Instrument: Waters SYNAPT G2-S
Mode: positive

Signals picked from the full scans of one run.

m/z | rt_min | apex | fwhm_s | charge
281.150 | 1.40 | 2.2e4 | 6 | -
350.123 | 1.40 | 1.5e4 | 6 | -
282.147 | 1.40 | 1.0e4 | 6 | -
254.102 | 1.41 | 7.1e4 | 4 | 1
245.150 | 1.41 | 2.8e4 | 6 | 1
199.108 | 1.41 | 2.5e4 | 4 | -
247.129 | 1.41 | 2.2e4 | 3 | -
473.176 | 1.41 | 2.0e4 | 4 | 1
132.066 | 1.41 | 1.5e4 | 6 | -
568.272 | 1.41 | 1.3e4 | 3 | -
255.145 | 1.41 | 1.0e4 | 4 | -
302.171 | 1.41 | 9.4e3 | 4 | -
127.039 | 1.43 | 3.2e5 | 3 | -
303.071 | 1.43 | 1.1e5 | 3 | -
325.053 | 1.43 | 5.8e4 | 3 | -
181.097 | 1.43 | 1.3e4 | 5 | -
150.058 | 1.43 | 8.8e3 | 4 | -
126.092 | 1.45 | 4.7e4 | 4 | -
311.125 | 1.45 | 4.1e4 | 5 | -
182.081 | 1.45 | 1.6e4 | 4 | 1
440.213 | 1.45 | 1.5e4 | 4 | -
213.124 | 1.45 | 1.4e4 | 4 | -
285.144 | 1.45 | 1.3e4 | 3 | -
253.116 | 1.45 | 1.3e4 | 4 | -
172.097 | 1.45 | 1.2e4 | 4 | -
171.065 | 1.45 | 9.4e3 | 3 | -
189.124 | 1.45 | 9.0e3 | 4 | -
120.081 | 1.47 | 6.4e4 | 4 | -
310.129 | 1.47 | 5.6e4 | 4 | -
166.087 | 1.47 | 1.7e4 | 4 | -
366.118 | 1.47 | 1.7e4 | 6 | -
343.161 | 1.47 | 1.5e4 | 3 | -
292.118 | 1.47 | 9.1e3 | 4 | -
328.139 | 1.47 | 8.3e3 | 4 | 1
261.144 | 1.47 | 8.3e3 | 5 | -
297.145 | 1.48 | 3.2e6 | 3 | 1
227.103 | 1.48 | 4.5e4 | 4 | -
192.102 | 1.48 | 2.9e4 | 4 | -
253.155 | 1.48 | 1.8e4 | 3 | -
255.134 | 1.48 | 1.8e4 | 5 | -
261.123 | 1.48 | 1.7e4 | 3 | -
180.088 | 1.48 | 1.3e4 | 4 | -
210.113 | 1.48 | 1.0e4 | 8 | 1
209.092 | 1.48 | 8.9e3 | 4 | -
220.118 | 1.50 | 2.4e5 | 3 | -
202.107 | 1.50 | 7.9e4 | 3 | -
184.097 | 1.50 | 4.6e4 | 4 | -
189.087 | 1.50 | 4.0e4 | 4 | 1
287.160 | 1.50 | 3.0e4 | 4 | -
242.100 | 1.50 | 2.7e4 | 3 | -
158.081 | 1.50 | 1.8e4 | 4 | -
243.134 | 1.50 | 1.7e4 | 4 | 1
116.071 | 1.50 | 1.2e4 | 4 | -
268.118 | 1.50 | 1.1e4 | 5 | -
279.134 | 1.52 | 6.6e4 | 5 | 1
257.161 | 1.52 | 9.4e3 | 4 | -
283.129 | 1.52 | 9.3e3 | 4 | -
273.145 | 1.53 | 1.5e4 | 5 | -
227.139 | 1.53 | 1.1e4 | 4 | -
121.029 | 1.53 | 8.8e3 | 4 | -
336.155 | 1.53 | 8.0e3 | 3 | -
325.139 | 1.55 | 1.3e5 | 4 | 1
226.108 | 1.55 | 4.2e4 | 4 | 1
280.165 | 1.55 | 2.9e4 | 6 | -
330.082 | 1.55 | 2.1e4 | 5 | -
129.055 | 1.55 | 1.9e4 | 4 | -
132.066 | 1.55 | 1.6e4 | 4 | -
154.050 | 1.55 | 1.6e4 | 4 | -
206.045 | 1.57 | 9.9e5 | 3 | -
311.160 | 1.57 | 2.6e5 | 4 | -
178.050 | 1.57 | 1.9e5 | 3 | -
188.034 | 1.57 | 1.4e5 | 3 | -
160.040 | 1.57 | 9.9e4 | 3 | -
132.045 | 1.57 | 1.8e4 | 3 | -
247.129 | 1.59 | 3.6e4 | 6 | 1
136.062 | 1.59 | 2.3e4 | 3 | -
201.124 | 1.59 | 1.8e4 | 6 | -
626.314 | 1.59 | 1.6e4 | 3 | -
299.161 | 1.59 | 1.1e4 | 5 | -
204.069 | 1.60 | 1.6e4 | 4 | -
269.150 | 1.60 | 8.7e3 | 8 | -
382.149 | 1.62 | 2.4e4 | 5 | 1
229.155 | 1.62 | 2.3e4 | 6 | 1
188.071 | 1.62 | 1.9e4 | 4 | -
240.124 | 1.62 | 1.7e4 | 7 | -
116.071 | 1.62 | 1.3e4 | 6 | 1
190.086 | 1.62 | 1.1e4 | 5 | -
146.060 | 1.62 | 8.7e3 | 6 | -
132.102 | 1.62 | 8.1e3 | 6 | -
190.050 | 1.67 | 2.7e5 | 4 | -
144.045 | 1.67 | 4.8e4 | 5 | -
281.113 | 1.67 | 3.1e4 | 4 | -
326.087 | 1.67 | 2.9e4 | 6 | 1
150.055 | 1.67 | 2.2e4 | 4 | -
253.154 | 1.67 | 1.2e4 | 5 | -
156.102 | 1.67 | 1.1e4 | 6 | -
265.118 | 1.67 | 9.2e3 | 3 | -
305.156 | 1.67 | 8.5e3 | 6 | -
209.128 | 1.68 | 1.4e4 | 4 | -
235.108 | 1.68 | 1.2e4 | 4 | 1
224.091 | 1.70 | 2.1e4 | 4 | -
107.049 | 1.70 | 2.1e4 | 4 | -
145.087 | 1.70 | 1.2e4 | 5 | -
338.087 | 1.72 | 8.4e5 | 3 | 1
162.055 | 1.72 | 2.4e5 | 3 | 1
154.087 | 1.72 | 8.6e3 | 3 | -
295.129 | 1.73 | 2.5e4 | 4 | -
166.087 | 1.73 | 1.2e4 | 4 | 1
149.060 | 1.75 | 9.8e3 | 7 | -
147.044 | 1.79 | 1.7e5 | 3 | 1
119.050 | 1.79 | 4.2e4 | 3 | -
179.071 | 1.79 | 1.2e4 | 3 | -
241.086 | 1.79 | 9.8e3 | 4 | -
239.139 | 1.80 | 6.2e4 | 3 | -
134.097 | 1.80 | 3.5e4 | 3 | -
208.097 | 1.80 | 2.4e4 | 4 | 1
236.092 | 1.80 | 1.8e4 | 4 | -
197.129 | 1.80 | 1.8e4 | 5 | -
254.102 | 1.80 | 9.4e3 | 4 | -
144.082 | 1.82 | 3.2e4 | 4 | 1
227.128 | 1.82 | 3.1e4 | 4 | -
209.117 | 1.82 | 2.1e4 | 6 | 1
411.162 | 1.82 | 1.9e4 | 4 | 1
217.097 | 1.82 | 1.6e4 | 4 | -
191.107 | 1.82 | 1.2e4 | 4 | -
263.103 | 1.84 | 2.1e4 | 4 | -
157.076 | 1.84 | 1.8e4 | 3 | -
168.113 | 1.84 | 1.5e4 | 4 | -
203.082 | 1.84 | 1.5e4 | 4 | -
245.092 | 1.84 | 1.2e4 | 4 | 1
175.087 | 1.84 | 1.1e4 | 3 | -
221.092 | 1.84 | 9.9e3 | 3 | -
166.123 | 1.85 | 9.9e3 | 4 | -
164.071 | 1.87 | 4.2e5 | 5 | -
366.155 | 1.87 | 4.0e5 | 4 | -
190.123 | 1.87 | 4.0e4 | 4 | -
350.123 | 1.87 | 2.0e4 | 4 | -
244.097 | 1.87 | 8.6e3 | 7 | -
263.139 | 1.89 | 3.9e4 | 11 | 1
118.065 | 1.89 | 1.7e4 | 5 | -
116.071 | 1.89 | 1.1e4 | 12 | -
166.086 | 1.89 | 9.9e3 | 6 | -
269.150 | 1.89 | 9.7e3 | 5 | -
189.127 | 1.89 | 8.5e3 | 6 | -
188.074 | 1.92 | 4.8e5 | 4 | 1
255.065 | 1.92 | 2.6e5 | 4 | -
226.144 | 1.92 | 5.4e4 | 4 | -
109.102 | 1.92 | 8.8e3 | 4 | -
279.134 | 1.93 | 1.2e5 | 5 | -
237.123 | 1.93 | 6.4e4 | 7 | -
319.127 | 1.93 | 4.5e4 | 5 | -
251.139 | 1.93 | 3.4e4 | 5 | -
192.102 | 1.93 | 2.1e4 | 5 | -
134.097 | 1.93 | 1.6e4 | 7 | -
261.123 | 1.93 | 1.1e4 | 5 | 1
233.129 | 1.93 | 9.9e3 | 6 | -
234.149 | 1.95 | 2.9e4 | 4 | -
209.117 | 1.95 | 1.1e4 | 3 | -
350.101 | 1.97 | 7.5e4 | 4 | -
453.143 | 1.97 | 4.2e4 | 4 | -
275.070 | 1.97 | 3.5e4 | 4 | -
422.101 | 1.97 | 2.9e4 | 4 | -
189.033 | 1.97 | 1.8e4 | 7 | -
197.118 | 1.99 | 1.3e4 | 4 | -
285.124 | 1.99 | 1.2e4 | 5 | 1
226.144 | 2.00 | 5.8e4 | 3 | -
428.189 | 2.00 | 3.5e4 | 3 | -
493.281 | 2.00 | 9.1e3 | 4 | 1
234.149 | 2.02 | 3.7e4 | 4 | 1
444.160 | 2.02 | 1.1e4 | 3 | -
172.097 | 2.05 | 3.5e4 | 5 | 1
297.144 | 2.05 | 2.7e4 | 4 | 1
251.139 | 2.05 | 1.8e4 | 3 | 1
255.134 | 2.05 | 9.8e3 | 4 | -
146.060 | 2.09 | 4.0e4 | 4 | 1
257.081 | 2.09 | 3.5e4 | 4 | -
433.113 | 2.09 | 1.9e4 | 3 | -
216.063 | 2.09 | 1.2e4 | 3 | -
194.081 | 2.09 | 9.0e3 | 3 | -
225.110 | 2.11 | 1.7e4 | 3 | -
274.108 | 2.11 | 8.9e3 | 3 | -
253.155 | 2.11 | 8.1e3 | 4 | -
180.102 | 2.12 | 2.0e4 | 3 | -
331.136 | 2.12 | 1.3e4 | 4 | -
208.097 | 2.12 | 8.6e3 | 6 | -
234.149 | 2.14 | 9.9e3 | 4 | -
182.129 | 2.16 | 3.1e4 | 4 | 1
170.097 | 2.16 | 1.6e4 | 4 | 1
147.044 | 2.19 | 1.8e4 | 4 | -
297.144 | 2.20 | 2.9e4 | 5 | 1
431.097 | 2.20 | 2.6e4 | 6 | -
319.126 | 2.20 | 2.4e4 | 3 | -
316.212 | 2.20 | 9.7e3 | 3 | -
216.123 | 2.22 | 1.6e4 | 4 | 1
238.105 | 2.22 | 1.6e4 | 4 | 1
438.238 | 2.22 | 1.4e4 | 4 | -
206.079 | 2.27 | 2.3e4 | 4 | -
109.065 | 2.27 | 1.2e4 | 4 | -
121.029 | 2.29 | 1.0e4 | 3 | -
130.066 | 2.31 | 2.0e5 | 3 | 1
233.092 | 2.31 | 5.1e4 | 3 | -
255.074 | 2.31 | 2.2e4 | 3 | -
158.060 | 2.31 | 1.1e4 | 3 | -
182.129 | 2.32 | 1.4e5 | 4 | 1
257.081 | 2.36 | 5.0e4 | 3 | 1
376.150 | 2.36 | 8.0e3 | 4 | 1
270.079 | 2.39 | 1.8e4 | 7 | 1
208.095 | 2.41 | 4.6e4 | 3 | -
226.144 | 2.41 | 3.2e4 | 5 | -
409.164 | 2.41 | 1.9e4 | 5 | -
186.113 | 2.41 | 1.9e4 | 5 | -
248.126 | 2.41 | 1.7e4 | 3 | -
190.123 | 2.41 | 1.7e4 | 6 | 1
266.136 | 2.41 | 1.3e4 | 5 | -
447.092 | 2.43 | 1.3e5 | 4 | 1
271.060 | 2.45 | 8.3e4 | 4 | 1
477.103 | 2.45 | 3.0e4 | 4 | -
301.071 | 2.45 | 1.1e4 | 4 | -
433.112 | 2.45 | 1.1e4 | 6 | 1
503.118 | 2.47 | 4.2e4 | 3 | 1
255.065 | 2.47 | 1.3e4 | 6 | -
234.149 | 2.52 | 1.7e4 | 4 | 1
273.076 | 2.54 | 4.7e4 | 3 | 1
252.121 | 2.54 | 3.6e4 | 4 | 1
230.139 | 2.54 | 3.3e4 | 4 | 1
449.107 | 2.54 | 2.0e4 | 5 | -
212.128 | 2.54 | 9.4e3 | 4 | 1
373.146 | 2.54 | 9.2e3 | 4 | -
316.212 | 2.57 | 5.2e4 | 4 | 1
202.123 | 2.61 | 1.3e4 | 5 | -
206.081 | 2.64 | 9.1e3 | 4 | -
239.139 | 2.66 | 3.6e4 | 3 | 1
305.111 | 2.66 | 2.4e4 | 3 | -
134.097 | 2.66 | 2.0e4 | 3 | -
266.136 | 2.66 | 1.1e4 | 4 | -
197.129 | 2.66 | 1.1e4 | 3 | -
271.060 | 2.68 | 2.2e4 | 5 | 1
445.076 | 2.69 | 1.1e4 | 5 | -
191.118 | 2.74 | 1.3e4 | 3 | -
289.116 | 2.76 | 4.3e4 | 3 | 1
252.159 | 2.76 | 1.2e4 | 6 | 1
220.064 | 2.77 | 5.0e4 | 5 | 1
145.991 | 2.77 | 1.4e4 | 5 | 1
267.138 | 2.79 | 1.7e4 | 6 | 1
346.222 | 2.79 | 1.1e4 | 4 | 1
175.148 | 2.81 | 4.7e4 | 5 | 1
170.118 | 2.83 | 8.1e3 | 4 | -
177.164 | 2.86 | 1.8e4 | 7 | 1
411.198 | 2.86 | 1.6e4 | 6 | 1
309.144 | 2.88 | 2.9e4 | 4 | -
349.137 | 2.88 | 9.4e3 | 4 | 1
273.076 | 2.95 | 1.0e4 | 5 | -
146.060 | 2.96 | 1.1e4 | 4 | -
118.066 | 2.96 | 9.8e3 | 4 | -
186.113 | 2.99 | 9.3e3 | 4 | 1
436.160 | 3.06 | 1.0e5 | 4 | 1
243.102 | 3.06 | 8.4e4 | 4 | 1
441.115 | 3.06 | 2.8e4 | 4 | 1
383.112 | 3.06 | 2.6e4 | 4 | 1
416.264 | 3.06 | 1.7e4 | 4 | 1
123.044 | 3.06 | 1.2e4 | 4 | -
419.133 | 3.06 | 1.1e4 | 4 | -
457.085 | 3.06 | 1.0e4 | 4 | 1
255.065 | 3.11 | 2.6e4 | 13 | 1
297.144 | 3.15 | 6.3e4 | 4 | 1
319.126 | 3.15 | 2.0e4 | 3 | -
255.134 | 3.15 | 9.1e3 | 4 | -
192.102 | 3.15 | 8.8e3 | 4 | 1
243.102 | 3.18 | 1.5e5 | 4 | 1
383.112 | 3.18 | 1.2e5 | 4 | 1
436.160 | 3.18 | 1.0e5 | 4 | 1
441.115 | 3.18 | 4.8e4 | 4 | 1
308.104 | 3.18 | 3.9e4 | 4 | -
419.133 | 3.18 | 3.3e4 | 4 | 1
123.044 | 3.18 | 2.8e4 | 4 | 1
309.110 | 3.18 | 1.5e4 | 4 | 1
107.049 | 3.18 | 1.5e4 | 4 | 1
267.102 | 3.18 | 1.5e4 | 4 | 1
457.086 | 3.18 | 1.3e4 | 5 | 1
365.102 | 3.18 | 1.3e4 | 4 | 1
133.065 | 3.18 | 1.1e4 | 4 | -
339.123 | 3.18 | 8.1e3 | 4 | 1
372.238 | 3.21 | 1.8e4 | 5 | 1
278.136 | 3.23 | 1.4e4 | 5 | 1
507.113 | 3.30 | 1.1e4 | 4 | 1
239.139 | 3.36 | 2.2e4 | 4 | 1
134.097 | 3.36 | 1.1e4 | 4 | -
261.121 | 3.36 | 1.1e4 | 4 | -
216.138 | 3.50 | 6.1e4 | 5 | 1
201.115 | 3.50 | 1.3e4 | 5 | -
150.092 | 3.50 | 1.1e4 | 5 | -
245.095 | 3.53 | 3.6e4 | 4 | 1
519.113 | 3.58 | 3.0e4 | 5 | 1
175.148 | 3.58 | 2.3e4 | 4 | 1
409.183 | 3.58 | 2.0e4 | 4 | 1
303.131 | 3.74 | 2.5e4 | 4 | 1
270.170 | 3.75 | 1.2e5 | 5 | 1
252.159 | 3.75 | 8.2e4 | 5 | -
292.152 | 3.75 | 5.9e4 | 5 | 1
177.128 | 3.75 | 2.0e4 | 5 | 1
234.149 | 3.82 | 1.6e4 | 5 | 1
397.183 | 4.07 | 2.7e4 | 5 | 1
195.138 | 4.07 | 1.7e4 | 5 | 1
275.092 | 4.42 | 1.6e4 | 4 | 1
299.055 | 4.44 | 9.9e3 | 4 | 1
255.065 | 4.51 | 1.6e4 | 5 | 1
445.113 | 4.71 | 1.4e4 | 5 | 1
323.058 | 4.78 | 8.3e3 | 20 | 1
374.253 | 4.87 | 9.7e3 | 6 | 1
251.162 | 5.35 | 4.5e4 | 4 | 1
259.096 | 5.44 | 8.1e4 | 4 | 1
489.102 | 5.44 | 2.8e4 | 3 | -
435.128 | 5.44 | 1.8e4 | 4 | -
149.060 | 5.44 | 1.5e4 | 4 | -
271.060 | 5.48 | 9.3e3 | 4 | 1
705.381 | 5.51 | 5.4e4 | 6 | 1
374.253 | 5.53 | 1.9e4 | 6 | -
177.164 | 5.62 | 8.2e3 | 4 | -
344.152 | 5.70 | 1.1e4 | 6 | 1
244.154 | 5.71 | 9.4e3 | 4 | -
301.071 | 5.71 | 9.4e3 | 3 | -
398.253 | 5.78 | 1.5e4 | 3 | -
1097.722 | 5.83 | 1.8e5 | 4 | -
1097.663 | 5.83 | 1.7e5 | 4 | -
1097.781 | 5.83 | 1.7e5 | 4 | 1
1166.204 | 5.83 | 1.6e5 | 4 | -
1166.266 | 5.83 | 1.6e5 | 4 | -
1097.604 | 5.83 | 1.6e5 | 4 | -
1097.840 | 5.83 | 1.5e5 | 4 | -
1166.329 | 5.83 | 1.5e5 | 4 | -
1166.141 | 5.83 | 1.4e5 | 4 | -
1166.391 | 5.83 | 1.4e5 | 4 | -
1097.899 | 5.83 | 1.2e5 | 4 | -
1166.078 | 5.83 | 1.2e5 | 4 | -
1097.957 | 5.83 | 9.9e4 | 5 | -
982.330 | 5.83 | 9.3e4 | 5 | -
1166.016 | 5.83 | 7.9e4 | 4 | 2
1097.427 | 5.83 | 6.2e4 | 4 | -
410.180 | 5.83 | 5.9e4 | 3 | -
1165.953 | 5.83 | 5.5e4 | 4 | 2
1165.890 | 5.83 | 3.8e4 | 5 | -
1097.368 | 5.83 | 3.6e4 | 5 | -
1165.828 | 5.83 | 2.5e4 | 8 | 1
1166.768 | 5.83 | 2.2e4 | 5 | -
981.957 | 5.83 | 1.9e4 | 12 | -
1165.765 | 5.83 | 1.4e4 | 4 | -
932.910 | 5.83 | 1.3e4 | 5 | -
888.966 | 5.83 | 1.1e4 | 8 | -
888.680 | 5.83 | 1.1e4 | 4 | -
933.563 | 5.83 | 1.1e4 | 8 | -
1097.545 | 5.85 | 1.2e5 | 4 | -
1036.905 | 5.85 | 1.2e5 | 4 | -
1097.486 | 5.85 | 8.9e4 | 4 | 1
982.226 | 5.85 | 8.6e4 | 4 | -
982.278 | 5.85 | 8.3e4 | 5 | -
982.172 | 5.85 | 7.9e4 | 5 | -
982.383 | 5.85 | 7.0e4 | 4 | -
1166.578 | 5.85 | 6.9e4 | 4 | -
982.120 | 5.85 | 6.8e4 | 4 | -
982.436 | 5.85 | 6.4e4 | 5 | -
982.489 | 5.85 | 5.5e4 | 4 | -
982.067 | 5.85 | 4.8e4 | 5 | -
1098.075 | 5.85 | 4.7e4 | 5 | -
1166.642 | 5.85 | 4.3e4 | 4 | -
933.163 | 5.85 | 4.2e4 | 4 | -
933.215 | 5.85 | 4.0e4 | 5 | -
933.264 | 5.85 | 4.0e4 | 5 | -
933.114 | 5.85 | 3.8e4 | 5 | -
933.314 | 5.85 | 3.7e4 | 5 | -
1098.134 | 5.85 | 3.7e4 | 5 | -
982.014 | 5.85 | 3.7e4 | 5 | -
982.542 | 5.85 | 3.6e4 | 5 | -
933.364 | 5.85 | 3.3e4 | 5 | -
933.064 | 5.85 | 2.9e4 | 4 | -
1098.193 | 5.85 | 2.8e4 | 8 | -
982.594 | 5.85 | 2.8e4 | 5 | -
933.413 | 5.85 | 2.6e4 | 5 | -
982.647 | 5.85 | 2.5e4 | 5 | -
933.014 | 5.85 | 2.2e4 | 5 | 2
1098.250 | 5.85 | 2.0e4 | 4 | -
1100.015 | 5.85 | 1.9e4 | 5 | -
1100.130 | 5.85 | 1.8e4 | 8 | -
1097.309 | 5.85 | 1.8e4 | 9 | 1
1168.765 | 5.85 | 1.8e4 | 5 | -
1099.836 | 5.85 | 1.8e4 | 5 | -
1038.846 | 5.85 | 1.7e4 | 5 | -
1168.825 | 5.85 | 1.7e4 | 5 | -
888.872 | 5.85 | 1.7e4 | 4 | -
1168.640 | 5.85 | 1.6e4 | 11 | -
1099.897 | 5.85 | 1.6e4 | 6 | -
981.911 | 5.85 | 1.5e4 | 4 | -
888.775 | 5.85 | 1.5e4 | 4 | -
984.432 | 5.85 | 1.5e4 | 9 | -
1038.792 | 5.85 | 1.5e4 | 8 | -
888.726 | 5.85 | 1.4e4 | 4 | -
888.920 | 5.85 | 1.4e4 | 4 | -
1168.453 | 5.85 | 1.4e4 | 8 | -
932.964 | 5.85 | 1.4e4 | 8 | 2
984.383 | 5.85 | 1.4e4 | 7 | -
888.822 | 5.85 | 1.3e4 | 5 | -
